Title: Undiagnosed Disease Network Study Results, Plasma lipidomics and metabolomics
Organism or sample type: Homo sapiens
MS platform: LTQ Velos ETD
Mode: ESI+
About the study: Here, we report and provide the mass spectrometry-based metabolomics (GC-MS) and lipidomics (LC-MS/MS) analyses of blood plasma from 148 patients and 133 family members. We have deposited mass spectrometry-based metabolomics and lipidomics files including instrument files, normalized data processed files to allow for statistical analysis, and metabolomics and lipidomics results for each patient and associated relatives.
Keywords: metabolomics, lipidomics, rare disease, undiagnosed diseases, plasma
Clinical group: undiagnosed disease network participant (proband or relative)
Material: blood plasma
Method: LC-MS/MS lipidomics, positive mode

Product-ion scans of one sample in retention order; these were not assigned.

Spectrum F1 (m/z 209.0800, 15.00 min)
strong (>30%): 148.994 167.038 191.028
weak (<5%): 190.169

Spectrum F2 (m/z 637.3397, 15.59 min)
strong (>30%): 375.085 431.155 637.348
medium (5-30%): 353.161 367.178 581.262
weak (<5%): 311.179 337.187 385.294 417.154

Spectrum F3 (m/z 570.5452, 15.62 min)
strong (>30%): 225.194 272.293
medium (5-30%): 135.145 254.275 271.329 328.319 371.261 496.527 514.286 553.424

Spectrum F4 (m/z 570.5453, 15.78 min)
strong (>30%): 225.192 272.270
medium (5-30%): 135.089 254.278 328.354 371.271 496.524 514.368 553.423
weak (<5%): 137.069

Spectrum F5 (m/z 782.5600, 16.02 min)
strong (>30%): 184.051
medium (5-30%): 185.011 697.607 725.528
weak (<5%): 186.016 465.333 726.639 782.553

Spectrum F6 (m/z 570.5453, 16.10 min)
strong (>30%): 272.280 570.552
medium (5-30%): 135.111 225.171 328.366 496.536
weak (<5%): 123.118 137.082 207.140 271.231

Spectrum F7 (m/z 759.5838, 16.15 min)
strong (>30%): 504.250 576.491 700.405 723.753
medium (5-30%): 184.107 281.100 699.327 701.517 741.469 742.498

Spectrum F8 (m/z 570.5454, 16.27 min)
strong (>30%): 225.188 272.255
medium (5-30%): 121.071 135.137 149.083 254.259 328.404 371.297 496.518 553.459

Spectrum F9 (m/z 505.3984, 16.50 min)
strong (>30%): 487.443 496.826 497.519
medium (5-30%): 409.265 445.183 447.297 463.356 469.320 486.426 488.387

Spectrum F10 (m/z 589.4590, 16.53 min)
strong (>30%): 319.311 531.372
medium (5-30%): 253.318 263.274 515.577 529.153 570.601 571.410 572.554 580.674

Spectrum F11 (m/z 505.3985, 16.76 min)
strong (>30%): 487.418 496.826 505.400
medium (5-30%): 221.079 375.195 445.368 447.200 463.278 488.415 497.445

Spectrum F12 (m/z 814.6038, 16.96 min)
strong (>30%): 146.981 184.073 631.469
medium (5-30%): 609.488 754.503 755.459
weak (<5%): 124.037 362.384 543.323 613.362

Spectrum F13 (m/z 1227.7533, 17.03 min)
strong (>30%): 520.477 741.656 971.889 1098.490 1209.576
medium (5-30%): 357.231 503.201 738.355 1006.881 1193.816

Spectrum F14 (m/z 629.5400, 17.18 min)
strong (>30%): 341.349 342.303
medium (5-30%): 269.225 270.228 343.294
weak (<5%): 203.163 204.179 344.296 396.307

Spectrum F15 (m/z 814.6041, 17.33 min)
strong (>30%): 184.073
weak (<5%): 107.856 160.965 224.802 393.952 418.948 472.803 558.522 747.506 796.581

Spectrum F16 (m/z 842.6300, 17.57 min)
strong (>30%): 782.544 784.661 804.554 805.486
medium (5-30%): 600.362 603.612 604.571 757.531 783.534 806.668

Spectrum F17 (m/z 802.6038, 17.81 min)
strong (>30%): 184.073 444.218 619.463 619.529
medium (5-30%): 146.982 445.223 502.335 618.517 653.435 683.454

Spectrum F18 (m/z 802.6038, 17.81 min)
strong (>30%): 744.573
medium (5-30%): 742.567 743.561
weak (<5%): 619.602

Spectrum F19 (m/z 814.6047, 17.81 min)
strong (>30%): 184.073
medium (5-30%): 341.305 342.309 629.540
weak (<5%): 95.085 146.982 343.309 500.311 673.520 796.578

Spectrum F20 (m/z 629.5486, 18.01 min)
strong (>30%): 345.270
medium (5-30%): 159.149 175.111 201.120 267.238 271.291 289.219 327.245 341.280 555.471

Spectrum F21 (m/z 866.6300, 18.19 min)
strong (>30%): 808.605
medium (5-30%): 807.556 848.658
weak (<5%): 806.523

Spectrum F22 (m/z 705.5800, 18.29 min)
strong (>30%): 184.046
medium (5-30%): 185.024 186.047 686.597 687.588

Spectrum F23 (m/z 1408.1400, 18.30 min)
strong (>30%): 703.590 704.546 886.608 887.616
medium (5-30%): 705.536 888.599
weak (<5%): 685.602 686.652 717.527 718.579

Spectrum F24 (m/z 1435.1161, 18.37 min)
strong (>30%): 703.592 732.603 915.675
medium (5-30%): 746.665
weak (<5%): 717.642 835.802 886.821

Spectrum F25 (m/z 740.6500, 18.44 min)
strong (>30%): 184.097
medium (5-30%): 185.059 186.040 710.817 722.662

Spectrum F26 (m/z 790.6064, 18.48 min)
strong (>30%): 732.557
medium (5-30%): 184.035 610.643
weak (<5%): 262.202 524.300 612.652 628.583 649.524 730.502 731.520

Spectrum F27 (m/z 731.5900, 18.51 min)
strong (>30%): 184.073
medium (5-30%): 185.076 186.077
weak (<5%): 124.999

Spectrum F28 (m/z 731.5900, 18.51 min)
strong (>30%): 184.026 185.050
medium (5-30%): 186.119 713.569

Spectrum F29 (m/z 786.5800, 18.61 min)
strong (>30%): 184.073 185.077 186.077
medium (5-30%): 187.081
weak (<5%): 125.000

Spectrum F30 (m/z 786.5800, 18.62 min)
strong (>30%): 184.072 185.057 186.060
medium (5-30%): 187.081 645.609 743.566

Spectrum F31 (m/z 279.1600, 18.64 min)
strong (>30%): 149.023
weak (<5%): 155.140 190.223 212.985 256.726

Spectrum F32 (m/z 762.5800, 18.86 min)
strong (>30%): 184.073 185.077 186.077
medium (5-30%): 187.081
weak (<5%): 124.999

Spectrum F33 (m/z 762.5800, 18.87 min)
strong (>30%): 184.032 185.019 186.047
medium (5-30%): 187.035
weak (<5%): 188.082

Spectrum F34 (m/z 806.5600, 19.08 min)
strong (>30%): 146.982 623.500 747.492 806.565
medium (5-30%): 184.073 601.518
weak (<5%): 465.237

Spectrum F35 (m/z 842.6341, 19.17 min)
strong (>30%): 146.982 184.073 659.499
medium (5-30%): 637.518 783.496
weak (<5%): 369.805 404.217 421.130 616.055 763.243

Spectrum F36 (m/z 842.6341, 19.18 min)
strong (>30%): 783.500 784.595
medium (5-30%): 659.502
weak (<5%): 782.588

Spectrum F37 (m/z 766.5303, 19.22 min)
strong (>30%): 184.073 625.518
medium (5-30%): 339.289
weak (<5%): 95.085 109.101 119.085 121.101 135.117 203.179 265.252

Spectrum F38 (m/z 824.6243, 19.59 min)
strong (>30%): 184.073 198.089
medium (5-30%): 185.077 186.077
weak (<5%): 124.999 164.956 311.044 396.363 410.804 742.810

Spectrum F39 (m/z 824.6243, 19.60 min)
strong (>30%): 765.528 766.586
medium (5-30%): 184.083 198.081 764.525 824.630
weak (<5%): 185.144 641.469 689.171 700.650

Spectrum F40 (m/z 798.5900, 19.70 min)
strong (>30%): 184.010
medium (5-30%): 185.036 754.511 755.475
weak (<5%): 186.009 656.586 674.544 738.523

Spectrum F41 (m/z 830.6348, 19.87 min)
strong (>30%): 184.073 647.559
medium (5-30%): 146.981 302.136 464.451 558.227 646.546 647.430 771.553 830.626

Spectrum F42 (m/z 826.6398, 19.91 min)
strong (>30%): 767.658 768.614 808.640
medium (5-30%): 184.031 462.336 464.348 627.600 764.591 766.881 794.515

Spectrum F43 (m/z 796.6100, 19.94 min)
strong (>30%): 184.075
medium (5-30%): 185.009 736.489
weak (<5%): 186.009 612.487 737.465

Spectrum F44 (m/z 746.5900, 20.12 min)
strong (>30%): 184.077 703.460
medium (5-30%): 185.057 186.052 605.529
weak (<5%): 386.311 623.496

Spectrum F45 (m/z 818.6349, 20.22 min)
strong (>30%): 760.658
medium (5-30%): 184.015 759.758
weak (<5%): 690.325 758.942 761.272 800.879

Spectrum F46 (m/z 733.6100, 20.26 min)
strong (>30%): 184.073
medium (5-30%): 185.077 186.077

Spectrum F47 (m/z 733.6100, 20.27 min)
strong (>30%): 184.031 185.024
medium (5-30%): 186.129 715.616

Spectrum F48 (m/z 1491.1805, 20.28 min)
strong (>30%): 731.660 760.665 943.712
medium (5-30%): 774.678
weak (<5%): 713.660 745.695

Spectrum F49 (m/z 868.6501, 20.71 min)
strong (>30%): 810.679
medium (5-30%): 502.470 506.433 808.742 809.698
weak (<5%): 584.326 685.628 832.706 833.719

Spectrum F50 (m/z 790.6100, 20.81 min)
strong (>30%): 184.073 185.077 186.077
medium (5-30%): 187.081
weak (<5%): 125.000

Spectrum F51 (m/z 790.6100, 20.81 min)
strong (>30%): 184.000 185.013 186.012
medium (5-30%): 187.143

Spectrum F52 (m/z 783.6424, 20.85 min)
strong (>30%): 184.013
medium (5-30%): 724.670 765.799
weak (<5%): 529.176 641.087 723.375 756.513

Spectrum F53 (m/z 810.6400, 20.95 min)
strong (>30%): 184.012 750.563 751.534
medium (5-30%): 626.546 627.540 749.586
weak (<5%): 185.113 625.551 791.691 792.651

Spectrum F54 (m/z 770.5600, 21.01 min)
strong (>30%): 184.073
medium (5-30%): 146.981 565.518 587.500 629.539
weak (<5%): 125.000 341.304 342.307 343.312 711.493

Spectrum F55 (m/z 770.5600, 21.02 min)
strong (>30%): 628.623 629.534
medium (5-30%): 184.067 627.563 711.467

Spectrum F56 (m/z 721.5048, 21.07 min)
strong (>30%): 184.073
medium (5-30%): 185.076 186.077
weak (<5%): 125.000 280.299

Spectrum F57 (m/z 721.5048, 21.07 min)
strong (>30%): 184.044
medium (5-30%): 185.022 186.135 480.298 597.502
weak (<5%): 280.306 478.349 575.675

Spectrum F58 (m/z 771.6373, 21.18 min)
strong (>30%): 184.036
medium (5-30%): 630.605 711.580 753.670
weak (<5%): 629.622 712.571

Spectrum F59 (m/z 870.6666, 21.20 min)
strong (>30%): 184.073
medium (5-30%): 307.264 309.278
weak (<5%): 125.001 636.686

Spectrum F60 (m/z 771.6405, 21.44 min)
strong (>30%): 184.071
medium (5-30%): 711.566 753.674
weak (<5%): 185.030 712.582
